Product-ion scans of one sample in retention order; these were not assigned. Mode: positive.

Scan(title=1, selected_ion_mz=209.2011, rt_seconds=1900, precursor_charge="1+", ions=[(59.059, 0.022), (110.130, 0.022), (124.092, 0.074), (125.938, 0.046), (133.054, 0.021), (139.076, 0.933), (148.984, 1.000), (166.960, 0.569), (168.051, 0.022), (182.133, 0.800), (191.071, 0.886), (192.208, 0.063)])

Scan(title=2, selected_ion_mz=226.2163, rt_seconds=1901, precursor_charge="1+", ions=[(72.105, 1.000), (126.134, 0.043), (139.131, 0.057), (145.081, 0.057), (155.174, 0.290), (159.058, 0.096), (166.178, 0.934), (167.209, 0.522), (168.043, 0.215), (169.101, 0.062), (180.063, 0.129), (181.109, 0.020), (184.118, 0.094), (192.146, 0.021), (198.195, 0.047), (208.196, 0.649)])

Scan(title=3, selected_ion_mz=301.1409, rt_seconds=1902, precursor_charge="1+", ions=[(97.116, 0.096), (145.011, 0.142), (148.170, 0.081), (171.025, 0.087), (175.069, 0.087), (180.985, 0.151), (190.156, 0.107), (215.202, 0.175), (219.040, 0.305), (241.119, 0.237), (242.240, 0.087), (243.112, 0.348), (245.113, 1.000), (254.250, 0.080), (255.064, 0.098), (258.105, 0.194), (259.142, 0.088), (284.069, 0.104)])

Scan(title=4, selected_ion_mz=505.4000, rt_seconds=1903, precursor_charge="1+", ions=[(369.004, 0.289), (371.339, 0.164), (399.198, 0.154), (402.118, 0.190), (420.352, 0.278), (421.308, 0.265), (423.045, 0.659), (424.171, 0.422), (437.097, 0.490), (438.033, 0.370), (445.085, 0.310), (447.112, 1.000), (448.175, 0.269), (461.046, 0.233), (463.236, 0.506), (487.418, 0.480), (488.496, 0.208), (497.006, 0.314)])

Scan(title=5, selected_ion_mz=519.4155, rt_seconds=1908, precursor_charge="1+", ions=[(368.985, 0.219), (370.034, 0.135), (378.960, 0.114), (401.146, 0.101), (421.253, 0.099), (433.986, 0.153), (434.910, 0.105), (437.138, 0.549), (438.086, 0.238), (447.156, 0.116), (451.161, 1.000), (452.054, 0.468), (459.393, 0.151), (460.106, 0.258), (461.116, 0.531), (462.108, 0.153), (476.962, 0.572), (501.519, 0.543)])

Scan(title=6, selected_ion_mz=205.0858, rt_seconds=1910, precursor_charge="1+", ions=[(130.174, 0.193), (145.983, 0.464), (146.913, 0.432), (159.998, 1.000), (160.958, 0.228), (162.128, 0.264)])

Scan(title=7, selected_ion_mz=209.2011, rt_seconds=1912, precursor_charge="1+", ions=[(124.117, 0.024), (125.964, 0.054), (135.181, 0.028), (139.113, 0.884), (148.955, 1.000), (152.182, 0.084), (153.155, 0.179), (164.163, 0.028), (166.159, 0.061), (166.980, 0.333), (182.135, 0.654), (190.974, 0.989), (192.097, 0.040), (206.165, 0.046)])

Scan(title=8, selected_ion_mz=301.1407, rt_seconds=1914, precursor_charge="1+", ions=[(150.984, 0.045), (170.886, 0.068), (186.193, 0.058), (193.206, 0.040), (195.111, 0.096), (213.201, 0.063), (219.120, 0.587), (227.011, 0.084), (240.792, 0.202), (245.146, 1.000), (255.274, 0.143), (259.182, 0.039), (260.098, 0.040), (283.290, 0.248), (284.227, 0.142)])

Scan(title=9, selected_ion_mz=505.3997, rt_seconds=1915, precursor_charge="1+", ions=[(255.064, 0.167), (329.273, 0.144), (355.052, 0.127), (355.933, 0.231), (365.150, 0.154), (423.097, 0.361), (423.976, 0.146), (437.051, 0.471), (437.941, 0.486), (445.310, 0.388), (447.035, 0.917), (463.154, 0.447), (469.263, 0.145), (478.726, 0.187), (487.444, 1.000), (488.256, 0.193), (489.587, 0.148), (497.129, 0.289)])

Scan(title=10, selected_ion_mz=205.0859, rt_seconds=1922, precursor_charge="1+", ions=[(145.983, 0.802), (146.912, 0.633), (159.998, 0.937), (162.127, 0.774), (166.945, 0.322), (177.103, 0.327), (205.088, 1.000)])

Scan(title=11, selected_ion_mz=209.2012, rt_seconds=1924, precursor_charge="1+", ions=[(99.041, 0.050), (124.150, 0.079), (139.164, 0.885), (149.039, 0.981), (149.937, 0.023), (151.157, 0.054), (167.032, 0.352), (190.992, 1.000), (192.151, 0.055)])

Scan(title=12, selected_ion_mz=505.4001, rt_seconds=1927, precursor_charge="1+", ions=[(339.278, 0.224), (341.269, 0.482), (355.057, 0.317), (355.947, 0.202), (368.896, 0.265), (378.803, 0.201), (418.819, 0.197), (421.107, 0.387), (423.233, 0.427), (437.328, 0.579), (438.062, 0.293), (445.164, 0.381), (446.113, 0.293), (447.170, 1.000), (479.932, 0.225), (487.346, 1.000), (488.221, 0.246), (497.396, 0.270)])

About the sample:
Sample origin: Homo sapiens
Instrument: LTQ Orbitrap Velos
Study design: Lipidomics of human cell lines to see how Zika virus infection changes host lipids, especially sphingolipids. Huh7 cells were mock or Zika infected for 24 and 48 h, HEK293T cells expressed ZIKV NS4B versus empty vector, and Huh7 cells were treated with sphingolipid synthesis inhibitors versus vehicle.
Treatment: Zika virus infection
Strain: Huh7 cell line
Method: positive ion mode lipidomics, LC-MS/MS
Time: 24 h post infection
Material: cultured cells (lipid extract)
Dataset: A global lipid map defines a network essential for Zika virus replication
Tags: lipidomics, Zika virus
Accession: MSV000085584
